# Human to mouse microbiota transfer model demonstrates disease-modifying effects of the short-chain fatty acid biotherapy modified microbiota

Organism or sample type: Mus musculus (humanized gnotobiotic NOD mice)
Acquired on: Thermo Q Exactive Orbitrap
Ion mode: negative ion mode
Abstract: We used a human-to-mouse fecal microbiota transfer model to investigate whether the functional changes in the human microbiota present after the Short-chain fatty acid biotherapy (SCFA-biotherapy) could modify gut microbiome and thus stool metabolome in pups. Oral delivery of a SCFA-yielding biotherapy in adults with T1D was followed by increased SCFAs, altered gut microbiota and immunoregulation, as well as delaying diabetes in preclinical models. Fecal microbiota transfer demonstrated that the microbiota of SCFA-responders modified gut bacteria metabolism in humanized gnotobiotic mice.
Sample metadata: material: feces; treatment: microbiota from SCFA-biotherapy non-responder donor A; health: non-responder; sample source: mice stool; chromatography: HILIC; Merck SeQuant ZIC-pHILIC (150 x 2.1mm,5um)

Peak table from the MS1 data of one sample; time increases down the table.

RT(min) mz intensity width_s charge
10.93 323.0767 1.7e6 20 -
10.93 255.1094 7.7e5 15 -
10.93 276.0970 4.7e5 9 -
10.93 150.1034 4.6e5 14 -
10.93 329.0471 3.6e5 11 -
10.93 216.0509 3.4e5 13 -
10.93 111.0449 2.6e5 25 -
10.95 397.1604 1.5e6 21 -
10.95 299.1364 1.2e6 27 -
10.95 223.0609 4.6e5 11 -
10.95 297.1086 4.1e5 16 -
10.95 130.0507 3.8e5 44 -
10.95 108.0502 3.8e5 12 -
10.95 309.1451 3.6e5 14 -
10.95 129.0192 3.5e5 18 -
10.95 326.0869 3.5e5 18 -
10.95 193.0500 3.4e5 7 -
10.95 311.0764 3.2e5 11 -
10.95 396.1874 3.2e5 10 -
10.95 298.1048 3.1e5 11 -
10.95 252.0990 3.0e5 15 -
10.95 277.2168 3.0e5 123 -
10.95 178.0718 2.7e5 11 -
10.97 256.0937 1.0e6 35 -
10.97 224.0565 3.0e5 7 -
10.97 116.0350 2.5e5 13 -
10.98 372.1288 4.1e5 63 -
11.00 175.0245 1.1e6 14 -
11.00 270.1099 3.5e5 11 -
11.00 450.1607 2.8e5 6 -
11.01 279.0972 8.7e5 15 -
11.01 120.0502 7.0e5 15 -
11.01 126.0194 3.1e5 12 -
11.01 213.0878 3.0e5 12 -
11.01 156.0664 3.0e5 10 -
11.03 254.1032 9.5e5 25 -
11.03 154.0509 8.3e5 21 -
11.03 358.1134 3.6e5 20 -
11.03 291.1079 3.0e5 6 -
11.03 208.0611 2.7e5 4 -
11.03 340.1028 2.6e5 40 -
11.03 467.1381 2.5e5 8 -
11.04 176.0562 1.2e6 62 -
11.04 144.0299 6.5e5 15 -
11.04 325.1136 5.7e5 12 -
11.04 346.1135 4.2e5 18 -
11.04 163.0396 4.1e5 25 -
11.04 251.0226 3.5e5 18 -
11.04 173.0089 2.9e5 12 -
11.06 181.0868 5.5e5 9 -
11.06 257.1023 3.0e5 23 -
11.06 213.0513 2.7e5 11 -
11.07 267.0969 1.0e6 27 -
11.07 276.0730 8.3e5 23 -
11.07 333.1301 4.6e5 18 -
11.07 369.1407 3.2e5 22 -
11.07 264.1088 3.1e5 23 -
11.07 117.0191 2.8e5 42 -
11.07 158.0402 2.5e5 11 -
11.09 339.1183 5.2e5 15 -
11.09 199.0609 3.2e5 37 -
11.09 415.1834 2.6e5 8 -
11.10 225.0378 4.4e5 22 -
11.10 360.1413 4.4e5 21 -
11.10 137.0242 4.3e5 15 -
11.10 199.0720 3.5e5 29 -
11.10 195.0328 2.9e5 14 -
11.10 181.0251 2.5e5 9 -
11.12 304.1033 1.4e6 58 -
11.12 332.0771 7.3e5 20 -
11.12 391.1234 4.1e5 36 -
11.12 160.0807 3.5e5 15 -
11.12 327.1556 2.9e5 72 -
11.12 102.0558 2.8e5 21 -
11.12 203.9969 2.6e5 9 -
11.12 252.1349 2.5e5 13 -
11.13 261.1341 5.1e5 15 -
11.13 234.0517 4.0e5 17 -
11.13 216.0594 3.4e5 17 -
11.13 376.1236 2.8e5 21 -
11.13 385.1712 2.7e5 22 -
11.15 204.0299 1.6e6 15 -
11.15 260.0767 1.1e6 29 -
11.15 285.0612 6.1e5 33 -
11.15 360.1765 3.6e5 35 -
11.15 394.1613 2.9e5 27 -
11.15 140.0494 2.5e5 7 -
11.16 171.0772 4.0e5 20 -
11.18 273.0612 1.6e6 42 -
11.18 191.0824 1.0e6 16 -
11.18 284.0441 8.1e5 14 -
11.18 296.0997 6.5e5 34 -
11.18 323.1231 3.5e5 15 -
11.18 513.1376 3.1e5 21 -
11.18 388.1228 2.6e5 17 -
11.18 181.0598 2.6e5 18 -
11.19 309.1066 2.4e6 17 1
11.19 350.1205 9.7e5 32 -
11.19 428.1416 5.7e5 35 -
11.19 288.0811 5.6e5 26 -
